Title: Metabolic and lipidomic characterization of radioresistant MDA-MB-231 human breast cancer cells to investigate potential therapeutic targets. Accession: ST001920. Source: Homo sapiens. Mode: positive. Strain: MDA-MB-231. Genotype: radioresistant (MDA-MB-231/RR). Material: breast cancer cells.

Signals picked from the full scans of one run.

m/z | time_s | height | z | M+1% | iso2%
578.8 | 19 | 3.9e4 | - | - | -
760.6 | 19 | 1.2e5 | - | - | -
1012.3 | 19 | 1.0e5 | 1 | 57 | -
819.1 | 19 | 5.6e4 | - | - | -
789.3 | 20 | 4.3e4 | - | - | -
732.7 | 20 | 6.8e4 | 1 | 48 | -
800.8 | 20 | 7.7e4 | - | - | -
785.7 | 20 | 4.5e4 | - | - | -
608.7 | 20 | 3.7e4 | - | - | -
611.0 | 20 | 4.3e4 | - | - | -
507.6 | 20 | 6.7e4 | - | - | -
804.2 | 20 | 5.9e4 | - | - | -
758.7 | 20 | 4.9e4 | - | - | -
818.3 | 20 | 3.8e4 | - | - | -
1011.8 | 21 | 9.7e4 | - | - | -
788.8 | 21 | 5.6e4 | - | - | -
1013.8 | 21 | 4.5e4 | - | - | -
563.2 | 21 | 4.2e4 | - | - | -
578.4 | 21 | 3.7e4 | - | - | -
1012.2 | 21 | 1.0e5 | - | - | -
803.3 | 21 | 9.0e4 | - | - | -
1009.3 | 21 | 5.1e4 | - | - | -
789.3 | 21 | 4.8e4 | - | - | -
800.5 | 21 | 6.2e4 | - | - | -
761.3 | 22 | 5.7e4 | - | - | -
507.4 | 22 | 5.2e4 | - | - | -
786.5 | 22 | 1.2e5 | - | - | -
1010.6 | 22 | 8.1e4 | - | - | -
734.6 | 22 | 4.5e4 | - | - | -
768.5 | 22 | 4.4e4 | - | - | -
762.4 | 22 | 4.4e4 | 1 | 42 | -
799.9 | 22 | 3.9e4 | - | - | -
506.6 | 22 | 1.6e5 | - | - | -
819.4 | 22 | 4.9e4 | - | - | -
1010.1 | 22 | 4.0e4 | - | - | -
802.7 | 22 | 8.5e4 | - | - | -
760.5 | 22 | 1.2e5 | 1 | 59 | -
784.6 | 22 | 3.7e4 | - | - | -
594.7 | 22 | 3.6e4 | - | - | -
532.2 | 23 | 3.7e4 | - | - | -
786.7 | 23 | 1.4e5 | - | - | -
732.5 | 23 | 6.0e4 | - | - | -
1008.9 | 23 | 3.8e4 | - | - | -
803.2 | 23 | 9.6e4 | - | - | -
803.8 | 23 | 6.1e4 | - | - | -
818.8 | 23 | 4.1e4 | - | - | -
786.0 | 23 | 4.4e4 | - | - | -
720.4 | 24 | 4.9e4 | - | - | -
800.3 | 24 | 5.3e4 | - | - | -
804.6 | 24 | 4.0e4 | - | - | -
800.0 | 24 | 3.8e4 | - | - | -
802.9 | 24 | 1.1e5 | - | - | -
507.6 | 24 | 6.4e4 | - | - | -
1012.7 | 24 | 8.0e4 | - | - | -
758.3 | 24 | 3.7e4 | - | - | -
788.9 | 24 | 5.2e4 | - | - | -
761.4 | 24 | 6.1e4 | - | - | -
720.5 | 25 | 4.3e4 | - | - | -
506.6 | 25 | 1.5e5 | - | - | -
787.9 | 25 | 9.0e4 | - | - | -
800.7 | 25 | 7.3e4 | - | - | -
801.6 | 25 | 6.3e4 | - | - | -
1011.1 | 25 | 1.3e5 | - | - | -
803.4 | 25 | 7.9e4 | - | - | -
802.5 | 25 | 7.0e4 | - | - | -
610.8 | 25 | 3.8e4 | - | - | -
734.6 | 25 | 3.8e4 | - | - | -
787.5 | 26 | 9.1e4 | - | - | -
758.6 | 26 | 4.5e4 | - | - | -
801.1 | 26 | 8.1e4 | - | - | -
784.8 | 26 | 4.3e4 | - | - | -
1012.3 | 26 | 1.0e5 | - | - | -
593.1 | 26 | 3.9e4 | - | - | -
1013.2 | 26 | 5.1e4 | - | - | -
720.4 | 27 | 4.0e4 | - | - | -
734.5 | 27 | 3.9e4 | - | - | -
1009.3 | 27 | 3.9e4 | - | - | -
802.0 | 27 | 6.9e4 | - | - | -
732.6 | 27 | 6.6e4 | - | - | -
761.6 | 27 | 5.7e4 | - | - | -
746.4 | 27 | 3.7e4 | - | - | -
803.2 | 27 | 7.8e4 | - | - | -
720.3 | 27 | 4.4e4 | - | - | -
789.2 | 27 | 4.4e4 | - | - | -
800.3 | 27 | 5.1e4 | - | - | -
720.2 | 28 | 4.8e4 | - | - | -
1013.9 | 28 | 3.9e4 | - | - | -
760.4 | 28 | 9.1e4 | - | - | -
732.5 | 28 | 6.2e4 | - | - | -
759.9 | 28 | 5.0e4 | - | - | -
1011.4 | 28 | 1.5e5 | - | - | -
782.6 | 28 | 3.7e4 | - | - | -
786.0 | 28 | 5.6e4 | - | - | -
819.1 | 28 | 5.5e4 | - | - | -
801.8 | 28 | 6.0e4 | - | - | -
1008.9 | 28 | 3.6e4 | - | - | -
788.1 | 28 | 8.9e4 | - | - | -
507.6 | 28 | 6.4e4 | - | - | -
1011.5 | 29 | 1.1e5 | - | - | -
594.9 | 29 | 4.6e4 | - | - | -
579.0 | 29 | 3.7e4 | - | - | -
787.6 | 29 | 1.1e5 | 1 | 61 | -
785.8 | 29 | 4.6e4 | - | - | -
804.5 | 29 | 4.4e4 | 1 | 51 | -
802.7 | 29 | 7.7e4 | - | - | -
784.7 | 29 | 4.4e4 | - | - | -
802.7 | 30 | 9.3e4 | - | - | -
532.3 | 30 | 3.9e4 | - | - | -
800.9 | 30 | 7.9e4 | 1 | 74 | -
818.5 | 30 | 4.2e4 | - | - | -
800.6 | 31 | 8.1e4 | - | - | -
1012.9 | 31 | 7.0e4 | - | - | -
819.5 | 31 | 4.2e4 | - | - | -
1010.6 | 31 | 6.0e4 | - | - | -
1009.3 | 31 | 4.7e4 | - | - | -
786.0 | 32 | 5.0e4 | - | - | -
803.9 | 32 | 6.8e4 | - | - | -
761.4 | 32 | 6.4e4 | - | - | -
1012.3 | 32 | 9.6e4 | - | - | -
507.6 | 32 | 6.1e4 | - | - | -
746.6 | 32 | 3.7e4 | - | - | -
786.8 | 33 | 1.3e5 | - | - | -
1013.4 | 33 | 6.5e4 | - | - | -
594.8 | 33 | 3.7e4 | - | - | -
1009.3 | 33 | 4.0e4 | - | - | -
800.2 | 33 | 3.9e4 | - | - | -
1011.0 | 33 | 1.0e5 | - | - | -
817.1 | 33 | 4.0e4 | - | - | -
818.9 | 33 | 5.3e4 | - | - | -
805.1 | 33 | 3.7e4 | 1 | 65 | -
760.0 | 34 | 6.1e4 | - | - | -
801.0 | 34 | 8.9e4 | - | - | -
1010.2 | 34 | 4.7e4 | - | - | -
592.9 | 34 | 4.3e4 | - | - | -
803.8 | 34 | 6.1e4 | - | - | -
800.6 | 35 | 6.8e4 | - | - | -
1011.2 | 35 | 1.3e5 | - | - | -
803.3 | 35 | 9.2e4 | - | - | -
819.7 | 35 | 3.9e4 | - | - | -
578.8 | 35 | 3.8e4 | - | - | -
732.5 | 35 | 6.7e4 | - | - | -
507.6 | 35 | 6.3e4 | - | - | -
761.2 | 35 | 4.9e4 | - | - | -
609.2 | 35 | 3.6e4 | - | - | -
1010.9 | 36 | 1.0e5 | - | - | -
786.1 | 36 | 6.5e4 | - | - | -
532.3 | 36 | 3.8e4 | - | - | -
801.9 | 36 | 6.0e4 | - | - | -
816.7 | 36 | 3.7e4 | - | - | -
610.9 | 36 | 4.2e4 | - | - | -
734.5 | 36 | 3.8e4 | - | - | -
784.6 | 36 | 3.7e4 | - | - | -
1012.3 | 36 | 9.4e4 | - | - | -
787.1 | 36 | 1.1e5 | - | - | -
786.6 | 37 | 1.3e5 | - | - | -
788.9 | 37 | 6.0e4 | - | - | -
720.4 | 37 | 4.8e4 | - | - | -
819.2 | 37 | 5.9e4 | - | - | -
804.1 | 37 | 5.7e4 | - | - | -
818.6 | 37 | 5.1e4 | - | - | -
782.6 | 37 | 3.7e4 | - | - | -
762.4 | 37 | 3.9e4 | - | - | -
1009.4 | 37 | 3.8e4 | - | - | -
801.2 | 37 | 7.4e4 | - | - | -
594.8 | 37 | 3.8e4 | - | - | -
802.5 | 37 | 8.6e4 | - | - | -
746.5 | 37 | 4.3e4 | - | - | -
508.6 | 38 | 3.7e4 | - | - | -
609.1 | 38 | 3.6e4 | - | - | -
506.6 | 38 | 1.7e5 | - | - | -
1013.0 | 38 | 6.5e4 | - | - | -
1010.3 | 38 | 4.3e4 | - | - | -
786.0 | 38 | 4.0e4 | - | - | -
1010.6 | 38 | 6.7e4 | - | - | -
760.5 | 38 | 1.2e5 | - | - | -
787.3 | 38 | 1.0e5 | - | - | -
758.7 | 38 | 4.7e4 | - | - | -
563.3 | 39 | 3.8e4 | - | - | -
785.2 | 39 | 3.9e4 | - | - | -
732.7 | 39 | 4.9e4 | 1 | 74 | -
786.3 | 39 | 8.8e4 | - | - | -
611.1 | 39 | 4.2e4 | - | - | -
761.5 | 39 | 7.5e4 | - | - | -
732.5 | 39 | 6.7e4 | 1 | 54 | -
1010.2 | 39 | 4.7e4 | - | - | -
1011.3 | 39 | 1.5e5 | 1 | 63 | -
818.8 | 39 | 4.8e4 | - | - | -
594.9 | 39 | 4.1e4 | 1 | 61 | -
507.6 | 40 | 5.7e4 | - | - | -
758.3 | 40 | 4.2e4 | 1 | 77 | -
802.9 | 40 | 1.1e5 | - | - | -
801.1 | 40 | 7.7e4 | - | - | -
1009.4 | 40 | 4.0e4 | - | - | -
734.5 | 40 | 3.7e4 | - | - | -
788.8 | 40 | 5.0e4 | - | - | -
787.2 | 40 | 1.3e5 | 1 | 53 | -
720.4 | 40 | 5.2e4 | - | - | -
802.5 | 40 | 6.8e4 | - | - | -
758.5 | 40 | 4.1e4 | - | - | -
787.6 | 41 | 7.0e4 | - | - | -
